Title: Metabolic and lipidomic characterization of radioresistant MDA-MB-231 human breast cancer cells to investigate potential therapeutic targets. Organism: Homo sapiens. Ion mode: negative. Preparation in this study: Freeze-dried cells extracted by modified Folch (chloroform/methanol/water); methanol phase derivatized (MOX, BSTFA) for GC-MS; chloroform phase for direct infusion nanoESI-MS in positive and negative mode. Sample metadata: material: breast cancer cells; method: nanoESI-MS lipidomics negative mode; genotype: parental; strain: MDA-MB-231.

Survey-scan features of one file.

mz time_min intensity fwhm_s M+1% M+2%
568.2 0.78 5.5e3 5 - -
887.7 0.78 5.3e3 1 - -
583.8 0.78 5.1e3 2 - -
818.6 0.78 4.3e3 2 - -
538.7 0.78 4.2e3 7 - -
595.6 0.78 3.5e3 1 - -
813.7 0.78 2.1e3 2 - -
539.1 0.78 5.4e3 8 - -
610.8 0.78 5.1e3 1 - -
612.9 0.78 4.1e3 9 - -
1064.2 0.78 2.5e3 10 - -
538.5 0.79 4.2e3 4 - -
784.2 0.79 3.8e3 14 - -
631.9 0.79 2.5e3 3 - -
812.7 0.79 2.4e3 1 - -
578.7 0.79 2.1e3 1 - -
807.6 0.79 5.4e3 6 - -
640.0 0.79 2.9e3 10 - -
1040.8 0.79 2.8e3 7 - -
1063.7 0.79 2.5e3 12 - -
1067.8 0.79 2.5e3 7 - -
581.6 0.79 2.2e3 2 - -
1012.8 0.79 2.2e3 1 - -
773.6 0.79 2.1e3 5 - -
511.1 0.79 5.1e3 13 - -
834.9 0.79 2.4e3 2 - -
507.0 0.79 2.3e3 5 - -
640.8 0.79 2.2e3 7 - -
630.6 0.79 2.1e3 2 - -
558.8 0.79 5.5e3 3 - -
790.4 0.79 4.4e3 4 - -
759.3 0.79 4.4e3 6 - -
558.1 0.79 3.4e3 9 - -
626.1 0.79 3.2e3 6 - -
533.9 0.79 2.5e3 4 - -
1013.6 0.79 2.4e3 6 - -
592.1 0.79 4.5e3 4 - -
835.9 0.79 4.5e3 1 - -
761.9 0.79 3.4e3 7 - -
618.0 0.79 3.3e3 2 - -
862.7 0.79 2.6e3 3 - -
638.0 0.79 2.2e3 6 - -
863.6 0.80 5.3e3 3 - -
836.4 0.80 3.6e3 6 - -
580.3 0.80 3.6e3 2 - -
631.2 0.80 3.5e3 2 - -
576.8 0.80 2.5e3 7 - -
732.3 0.80 2.1e3 7 - -
607.0 0.80 4.1e3 15 - -
559.8 0.80 4.1e3 5 - -
569.2 0.80 2.7e3 10 - -
749.6 0.80 2.4e3 5 - -
650.1 0.80 2.1e3 4 - -
596.2 0.80 5.5e3 8 - -
534.5 0.80 5.3e3 1 - -
595.2 0.80 4.9e3 2 - -
600.2 0.80 3.7e3 3 - -
640.0 0.80 3.5e3 11 - -
766.5 0.80 2.3e3 6 - -
806.0 0.80 2.2e3 2 - -
578.2 0.80 5.2e3 5 - -
567.5 0.80 3.4e3 2 - -
591.2 0.80 3.2e3 8 - -
783.2 0.80 3.0e3 1 - -
1014.5 0.80 2.5e3 10 - -
774.7 0.80 2.4e3 3 - -
557.1 0.80 4.5e3 19 - -
618.2 0.80 3.4e3 4 - -
809.5 0.80 3.2e3 6 - -
633.0 0.80 2.8e3 1 - -
833.5 0.80 2.5e3 5 - -
549.2 0.80 2.5e3 10 - -
807.9 0.81 4.7e3 13 74 -
615.7 0.81 4.1e3 5 - -
861.6 0.81 3.2e3 6 - -
632.1 0.81 2.9e3 14 - -
837.6 0.81 2.2e3 6 - -
567.3 0.81 5.0e3 6 - -
863.8 0.81 4.8e3 1 70 -
540.1 0.81 2.8e3 6 39 -
549.5 0.81 2.4e3 1 - -
610.0 0.81 5.5e3 8 - -
818.1 0.81 3.0e3 2 79 -
533.0 0.81 2.8e3 6 - -
722.6 0.81 2.7e3 8 - -
644.1 0.81 2.6e3 4 - -
621.1 0.81 2.3e3 11 - -
565.8 0.81 5.1e3 1 - -
609.3 0.81 4.9e3 4 - -
1066.6 0.81 3.1e3 5 - -
812.5 0.81 2.6e3 7 - -
580.1 0.82 4.5e3 3 - -
807.1 0.82 4.0e3 4 - -
758.4 0.82 3.8e3 5 - -
509.9 0.82 2.8e3 5 - -
775.8 0.82 2.3e3 3 - -
1012.4 0.82 2.2e3 2 - -
790.4 0.82 4.9e3 4 - -
582.7 0.82 4.7e3 3 - -
748.7 0.82 4.7e3 4 - -
